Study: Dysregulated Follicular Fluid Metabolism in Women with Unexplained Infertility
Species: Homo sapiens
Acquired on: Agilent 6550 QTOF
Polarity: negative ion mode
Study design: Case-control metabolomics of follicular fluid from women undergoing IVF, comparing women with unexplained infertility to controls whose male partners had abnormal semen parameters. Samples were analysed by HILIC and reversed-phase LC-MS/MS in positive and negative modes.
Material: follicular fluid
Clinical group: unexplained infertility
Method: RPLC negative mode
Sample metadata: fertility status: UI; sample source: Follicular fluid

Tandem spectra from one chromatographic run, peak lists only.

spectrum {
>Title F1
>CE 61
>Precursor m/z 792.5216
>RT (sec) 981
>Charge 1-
MZ  relative abundance (%)
168.0384  28
224.0636  7
255.2278  61
256.2299  14
279.2274  100
280.2276  19
281.1887  3
281.2433  45
282.2432  6
}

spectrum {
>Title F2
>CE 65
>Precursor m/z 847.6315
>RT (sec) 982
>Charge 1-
MZ  relative abundance (%)
168.0389  100
169.0436  6
283.2568  4
797.6486  2
798.6467  3
}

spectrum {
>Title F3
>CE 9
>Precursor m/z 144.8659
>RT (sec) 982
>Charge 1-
MZ  relative abundance (%)
100.0059  100
102.0290  75
116.8947  75
124.9809  27
126.9948  99
}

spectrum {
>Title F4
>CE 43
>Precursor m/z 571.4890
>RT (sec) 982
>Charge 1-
MZ  relative abundance (%)
110.9052  86
112.9995  52
131.9902  69
143.0162  52
152.9869  60
181.0038  78
204.9845  54
236.9905  59
254.9784  67
255.2309  51
266.9790  62
284.9893  66
294.9795  49
302.9746  53
304.9793  58
308.9933  75
309.9794  63
310.9913  50
320.9887  53
324.9866  50
326.9814  100
336.9899  53
348.9384  68
350.9780  57
354.9810  59
364.9707  53
372.9857  65
376.9603  50
398.9789  79
414.9812  49
422.9858  56
425.9482  57
445.9700  63
502.9652  56
514.9555  50
552.9401  78
}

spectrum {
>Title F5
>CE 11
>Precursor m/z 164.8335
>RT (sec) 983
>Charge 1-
MZ  relative abundance (%)
111.0809  37
116.9946  100
122.8689  35
124.0123  14
146.9824  37
164.8314  76
}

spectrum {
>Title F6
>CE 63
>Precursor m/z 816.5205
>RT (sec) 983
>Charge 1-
MZ  relative abundance (%)
115.9556  2
120.9625  2
129.9345  2
146.8602  3
152.9902  3
168.0385  62
178.1666  2
188.9927  2
224.0649  9
242.9774  2
255.2281  93
256.2322  13
259.2394  3
262.9751  2
269.2356  3
279.1835  9
279.2273  100
280.2256  6
281.2404  21
282.2442  6
283.2565  15
288.9865  2
303.2262  36
304.2306  6
305.1953  5
305.2431  44
306.2443  9
307.2363  4
368.9651  2
406.9965  3
432.9868  3
462.9762  3
487.0530  3
488.9930  2
622.1334  2
769.6088  3
}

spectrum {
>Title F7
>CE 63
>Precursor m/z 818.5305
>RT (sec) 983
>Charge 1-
MZ  relative abundance (%)
168.0386  60
224.0630  6
255.2277  24
256.2301  3
259.2408  4
279.2276  100
280.2307  20
281.2421  22
282.2422  2
283.2589  38
284.2567  3
303.2247  7
304.2293  2
305.2419  25
306.2458  5
307.2539  4
416.9936  2
}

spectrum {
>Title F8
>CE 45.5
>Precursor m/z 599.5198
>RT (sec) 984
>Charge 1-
MZ  relative abundance (%)
104.9501  45
146.8482  47
153.9880  54
174.9933  55
180.9781  67
186.9552  99
186.9934  45
210.8993  81
221.1119  84
222.9931  80
224.0598  50
224.9886  47
240.7887  57
242.9771  49
248.9898  52
254.9979  56
278.9969  49
283.2343  49
286.0105  64
306.9749  54
327.9807  45
334.9895  76
338.0071  51
338.9797  50
356.9717  71
360.9628  45
376.9762  78
377.9715  70
378.9724  60
390.9696  45
396.9863  100
414.9655  50
416.9916  57
452.9646  55
471.9438  48
493.8847  49
}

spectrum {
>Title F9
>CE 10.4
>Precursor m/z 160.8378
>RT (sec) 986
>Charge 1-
MZ  relative abundance (%)
120.9346  19
130.9643  46
143.9933  23
160.8401  100
}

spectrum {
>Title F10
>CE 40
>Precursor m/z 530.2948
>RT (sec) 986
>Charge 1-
MZ  relative abundance (%)
168.0390  4
204.9858  2
224.0631  10
242.0749  3
255.2277  100
256.1986  3
256.2302  21
}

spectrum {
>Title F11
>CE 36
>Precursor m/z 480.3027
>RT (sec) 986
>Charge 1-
MZ  relative abundance (%)
134.9588  3
136.9080  3
152.9871  2
168.0427  4
208.8465  3
216.9911  2
224.0570  7
242.0654  2
255.2275  100
256.2290  24
264.9851  3
268.9763  2
283.1983  2
283.2620  2
290.9836  4
296.9758  2
314.9846  4
315.9904  4
334.9557  3
337.0091  2
338.9679  2
380.9744  2
390.9707  3
}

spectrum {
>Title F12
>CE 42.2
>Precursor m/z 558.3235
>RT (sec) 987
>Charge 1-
MZ  relative abundance (%)
152.9916  4
168.0374  5
224.0640  15
242.0756  3
281.2437  8
282.2333  3
283.2581  100
284.2621  22
318.9763  2
336.0063  2
342.9752  3
364.9737  3
383.9754  2
}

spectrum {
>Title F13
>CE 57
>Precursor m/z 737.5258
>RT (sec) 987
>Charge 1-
MZ  relative abundance (%)
168.0385  100
169.0393  4
232.9777  2
255.2253  5
687.4803  2
687.5412  2
}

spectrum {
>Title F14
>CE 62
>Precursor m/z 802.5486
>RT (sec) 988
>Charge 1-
MZ  relative abundance (%)
108.9819  3
158.9837  4
168.0388  33
196.9689  3
204.9850  4
207.9869  3
222.9765  3
224.0646  9
255.1822  4
255.2269  65
256.2250  10
259.2324  3
262.9825  3
266.9799  3
268.9796  3
279.2276  100
280.2290  29
281.2411  51
282.2455  10
283.2555  3
303.2275  5
304.2306  3
304.9792  4
305.2337  3
305.2465  3
316.9762  5
316.9962  3
342.9281  4
394.9154  3
412.9767  3
450.9747  4
475.9811  3
500.9014  3
512.9648  4
516.9626  4
588.9850  3
}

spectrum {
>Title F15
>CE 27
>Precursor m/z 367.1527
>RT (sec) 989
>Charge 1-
MZ  relative abundance (%)
142.9901  17
144.8659  18
149.0919  54
150.0980  12
166.9879  25
178.9874  18
179.9931  14
205.1497  35
206.1538  13
216.9827  22
240.9727  12
244.9804  22
248.9671  16
252.9840  10
253.0196  12
256.7590  14
256.9818  10
276.9843  18
278.9807  14
282.9741  11
286.9632  10
288.9823  11
290.9797  22
292.9984  11
300.9844  11
302.9830  20
304.9799  14
306.9783  10
308.9871  14
328.9717  21
330.9814  10
340.9782  14
346.9582  11
347.0089  11
347.9869  17
367.1515  100
}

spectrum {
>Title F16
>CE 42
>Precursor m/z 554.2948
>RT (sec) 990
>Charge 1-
MZ  relative abundance (%)
146.9839  3
148.9899  3
152.9899  14
168.0369  9
206.9837  2
216.9832  3
222.9959  2
224.0223  3
224.0644  22
242.0767  7
246.9822  3
262.9541  2
279.1851  6
279.2272  100
280.2302  31
281.2425  69
282.2149  2
282.2438  8
283.2579  47
321.9377  2
324.9830  3
327.9741  2
332.9751  3
342.9774  2
350.9846  2
355.9856  2
360.9694  3
364.9931  3
380.9644  3
390.9713  6
395.9792  2
398.9862  2
408.9845  3
436.9748  4
450.7686  2
515.0008  2
}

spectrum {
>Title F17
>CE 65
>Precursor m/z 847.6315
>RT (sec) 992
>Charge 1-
MZ  relative abundance (%)
168.0390  100
169.0410  5
305.2418  4
797.6382  2
}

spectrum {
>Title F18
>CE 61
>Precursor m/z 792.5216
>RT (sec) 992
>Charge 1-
MZ  relative abundance (%)
152.9893  3
168.0391  21
169.0402  3
224.0556  4
255.1821  2
255.2277  58
256.2318  11
279.2280  100
280.2314  20
281.1927  4
281.2411  44
282.2459  7
}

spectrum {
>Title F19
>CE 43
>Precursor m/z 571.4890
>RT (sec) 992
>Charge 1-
MZ  relative abundance (%)
176.9762  47
208.9975  38
217.0009  51
220.9824  53
224.0667  49
248.0021  41
259.0107  62
286.9913  39
290.9806  44
304.7533  41
311.9780  39
312.9839  59
318.9319  71
318.9814  43
325.0048  45
325.9769  44
344.7297  41
349.9732  48
359.0529  40
359.9533  38
359.9776  55
364.9595  67
367.9695  39
376.9743  100
386.9627  50
390.9682  52
400.9779  49
402.9669  46
408.9568  42
410.9760  42
423.9412  50
427.0058  43
444.9824  40
446.9478  37
460.3428  42
522.5648  37
}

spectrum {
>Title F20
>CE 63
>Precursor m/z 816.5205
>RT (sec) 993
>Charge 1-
MZ  relative abundance (%)
127.0735  2
144.8636  9
144.9884  2
152.9918  7
164.8322  2
168.0389  73
170.8904  3
177.0896  3
224.0631  9
224.9890  3
233.0397  2
253.2046  2
255.2271  84
256.2328  9
259.2363  5
279.2275  100
280.2248  6
281.2440  22
282.2457  5
283.2586  14
287.2328  3
303.1650  2
303.2271  37
304.2303  6
305.2011  5
305.2428  57
306.1948  2
306.2471  7
307.2485  3
344.9767  3
432.9773  2
435.0158  3
466.9931  2
478.9825  3
514.9595  4
614.9451  2
}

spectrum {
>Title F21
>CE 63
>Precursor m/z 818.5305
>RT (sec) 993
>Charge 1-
MZ  relative abundance (%)
168.0386  99
169.0386  2
224.0625  6
255.2281  23
256.2356  3
279.2272  100
280.2299  20
281.2425  17
282.2462  3
283.2578  38
284.2286  2
284.2615  6
303.2257  5
305.2414  31
306.2442  4
307.2584  5
}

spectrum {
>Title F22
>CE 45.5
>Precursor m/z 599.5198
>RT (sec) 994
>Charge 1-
MZ  relative abundance (%)
125.0939  73
162.8391  70
166.9817  79
184.1536  96
193.9893  56
221.1086  47
228.9828  51
242.9808  90
262.7733  79
265.0018  66
284.9842  86
286.9976  52
290.9276  55
298.9825  60
312.9813  84
320.9900  97
324.9798  56
327.2245  50
336.9836  89
340.9720  62
342.9578  55
342.9843  76
352.9758  47
369.0150  48
374.9873  95
376.9765  81
377.9777  64
392.9526  53
396.9383  51
396.9760  100
400.9586  52
410.4755  55
416.9839  94
442.9941  58
512.9633  64
516.1226  73
}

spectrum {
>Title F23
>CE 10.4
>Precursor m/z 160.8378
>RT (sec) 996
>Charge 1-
MZ  relative abundance (%)
116.8947  20
127.8466  24
141.0072  21
142.9879  23
143.0042  7
160.8378  100
}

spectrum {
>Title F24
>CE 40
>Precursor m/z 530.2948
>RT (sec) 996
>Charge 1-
MZ  relative abundance (%)
152.9932  3
168.0379  4
224.0636  5
255.2280  100
256.2310  22
328.9972  2
}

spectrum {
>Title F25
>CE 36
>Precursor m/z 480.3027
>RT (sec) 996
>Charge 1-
MZ  relative abundance (%)
138.0009  2
144.8629  3
152.9729  2
152.9926  4
168.0391  4
222.1190  2
224.0639  8
242.0607  2
255.2266  100
256.2304  17
277.0160  2
283.2531  4
290.9555  2
296.9854  3
318.9765  2
340.9641  2
344.9689  2
356.9709  3
367.9773  3
368.9915  3
373.0034  2
383.0089  2
394.9801  2
440.9405  3
440.9698  3
441.9716  5
}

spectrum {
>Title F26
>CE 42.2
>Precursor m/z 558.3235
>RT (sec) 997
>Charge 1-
MZ  relative abundance (%)
152.9898  3
168.0380  4
198.9920  2
224.0644  11
225.0661  3
242.0731  4
264.9879  3
281.2430  10
282.2480  5
283.2041  3
283.2587  100
284.2616  15
392.9754  3
}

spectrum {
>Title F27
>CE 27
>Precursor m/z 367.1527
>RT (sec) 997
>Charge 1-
MZ  relative abundance (%)
111.0010  6
116.9933  9
120.9879  6
144.8649  4
146.9812  6
148.8511  4
150.0901  5
157.0015  4
174.9862  4
178.9885  7
184.9813  5
204.9838  7
205.1558  4
216.9834  5
229.9959  6
239.0092  5
240.9874  7
242.9784  5
244.0046  5
244.9750  5
246.9938  5
266.9788  8
290.9804  5
298.9648  4
304.9784  5
306.9788  5
308.9926  5
316.9763  5
318.9926  6
322.9863  4
326.9823  7
328.9770  14
329.9770  6
347.9900  5
350.9571  5
367.1522  100
}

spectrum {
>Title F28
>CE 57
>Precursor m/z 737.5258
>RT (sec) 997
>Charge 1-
MZ  relative abundance (%)
168.0386  100
169.0420  7
170.0399  2
279.2234  3
687.5304  3
688.5301  2
}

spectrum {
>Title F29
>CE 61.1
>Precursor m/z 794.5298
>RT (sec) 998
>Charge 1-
MZ  relative abundance (%)
114.1368  3
152.9922  3
168.0382  56
169.0381  2
195.0004  3
214.9906  3
222.9943  2
224.0412  5
224.0639  10
224.9727  3
230.0031  2
242.9793  2
255.2274  77
255.2957  2
256.2310  19
257.2404  3
266.9834  2
279.2263  64
280.2047  4
280.2305  18
281.2425  100
282.2455  26
282.9714  2
283.2590  6
298.2719  3
332.9870  2
371.0201  2
409.9755  2
414.9690  3
446.9772  2
462.9536  3
465.1500  2
512.9358  2
516.9693  2
602.9763  2
702.9190  3
}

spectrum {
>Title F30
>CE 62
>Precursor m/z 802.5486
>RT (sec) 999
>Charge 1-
MZ  relative abundance (%)
112.9766  3
162.9967  3
168.0077  2
168.0390  29
192.9472  3
218.9907  3
220.9702  2
224.0642  6
236.9965  3
238.9818  3
239.0027  2
242.9758  3
255.1861  7
255.2267  55
256.2302  10
269.2461  2
279.2274  100
280.2302  19
281.2429  51
282.2454  10
283.2573  3
302.9818  2
303.2242  4
349.9745  3
382.9687  3
388.9805  3
450.9485  2
463.9978  3
476.9713  3
482.9800  3
504.9799  2
530.9805  3
531.9673  3
594.9911  3
612.9631  2
642.9690  3
}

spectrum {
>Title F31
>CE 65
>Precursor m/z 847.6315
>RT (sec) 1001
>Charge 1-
MZ  relative abundance (%)
168.0390  100
169.0428  2
255.2288  2
283.2596  2
305.2403  3
}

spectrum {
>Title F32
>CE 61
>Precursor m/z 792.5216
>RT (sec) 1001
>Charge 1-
MZ  relative abundance (%)
154.9916  3
168.0387  21
168.9748  2
224.0604  5
255.2278  66
256.2306  13
257.2343  2
279.2277  100
280.2309  21
281.2009  2
281.2425  41
282.2451  5
314.9802  2
}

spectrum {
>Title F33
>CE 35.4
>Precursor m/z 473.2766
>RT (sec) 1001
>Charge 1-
MZ  relative abundance (%)
170.8809  2
180.9791  1
182.9898  1
192.9882  1
205.1541  14
206.1580  2
251.0093  1
264.9853  2
267.0026  2
267.1037  2
276.9597  1
278.9786  1
283.0107  1
286.9911  1
290.9757  1
291.0000  1
298.9878  1
326.9800  2
328.9527  2
337.9749  2
340.9736  1
345.9863  1
365.9893  1
376.9802  3
383.9758  1
390.9758  2
394.9720  1
396.9831  1
402.9712  1
404.9712  1
414.9735  3
436.9672  1
443.2309  1
457.1912  1
457.2450  8
473.2747  100
}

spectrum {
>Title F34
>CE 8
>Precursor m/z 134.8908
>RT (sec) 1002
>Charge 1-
MZ  relative abundance (%)
100.9249  5
120.8813  3
134.8902  100
}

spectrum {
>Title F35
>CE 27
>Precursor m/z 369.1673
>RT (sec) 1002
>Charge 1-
MZ  relative abundance (%)
108.9874  5
116.9892  4
128.9914  2
130.8916  2
140.9924  2
159.0034  2
170.9793  2
178.9877  3
204.9771  3
204.9900  2
206.9785  3
206.9991  3
216.9842  9
218.9743  3
228.9836  7
238.9809  3
240.9821  3
244.9594  3
244.9774  4
248.9703  5
248.9898  6
254.9814  2
264.9770  2
266.9794  10
288.9824  2
290.9809  8
302.9327  2
302.9817  4
303.9837  2
304.9789  7
311.1548  4
312.9774  3
328.9736  7
332.9873  3
352.9781  3
369.1672  100
}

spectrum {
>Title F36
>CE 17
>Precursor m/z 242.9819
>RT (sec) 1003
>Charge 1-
MZ  relative abundance (%)
102.9632  5
108.9838  8
127.8663  5
128.9925  32
130.9871  6
140.9923  6
142.9178  6
154.9915  10
162.8348  16
164.9027  5
164.9900  7
166.9813  10
167.8670  5
167.9978  6
178.9893  35
179.0099  15
179.9883  4
180.9846  23
184.9961  5
194.9840  5
195.9924  5
196.9895  6
198.9713  5
199.8827  4
201.0114  7
203.9889  6
204.9449  7
204.9861  56
214.9700  9
216.9859  23
222.9967  11
223.0126  9
224.9615  5
224.9942  18
227.9971  5
242.9817  100
}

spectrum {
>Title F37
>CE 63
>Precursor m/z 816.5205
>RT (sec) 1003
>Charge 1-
MZ  relative abundance (%)
116.9247  4
152.9911  5
162.9914  4
168.0396  73
169.0307  5
192.9808  4
224.0641  18
248.9950  3
255.2284  85
256.2018  5
256.2318  9
257.2324  4
259.2367  9
279.2275  100
280.2308  17
281.2043  5
281.2436  23
283.2593  18
303.2288  31
304.2315  6
305.2419  50
306.2202  3
306.2480  9
307.2539  5
325.1742  3
352.9836  4
359.9704  4
364.9783  6
388.9831  3
400.9732  3
426.9670  5
434.9837  3
476.9749  5
493.9681  3
506.9843  4
524.9647  4
}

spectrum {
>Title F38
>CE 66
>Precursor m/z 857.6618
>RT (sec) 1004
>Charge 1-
MZ  relative abundance (%)
102.9471  3
152.9915  5
168.0389  100
169.0418  6
222.9935  3
241.0059  12
255.2271  9
256.2284  2
279.1847  4
279.2262  13
281.2442  6
283.2577  9
303.2240  4
305.2355  3
318.9784  3
410.9839  3
500.9717  2
797.6288  3
}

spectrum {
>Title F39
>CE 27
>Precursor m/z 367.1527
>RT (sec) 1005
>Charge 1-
MZ  relative abundance (%)
108.9845  3
118.9824  4
123.0035  3
132.9865  5
155.9900  3
166.9929  3
178.9814  7
181.0821  3
194.0038  3
194.9796  5
216.9843  11
232.9592  3
237.9983  4
240.9868  3
243.0042  4
244.9635  5
249.9789  3
252.9374  3
254.9777  5
260.9757  3
264.9768  5
266.9553  3
266.9745  7
282.9733  5
290.9796  7
302.9811  3
304.9769  5
306.9694  3
307.9672  3
308.9875  4
311.1624  5
318.9508  4
326.9782  4
328.9733  8
346.9882  6
367.1516  100
}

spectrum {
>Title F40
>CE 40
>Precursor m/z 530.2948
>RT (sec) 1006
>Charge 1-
MZ  relative abundance (%)
168.0392  4
224.0639  7
255.2277  100
256.2309  16
}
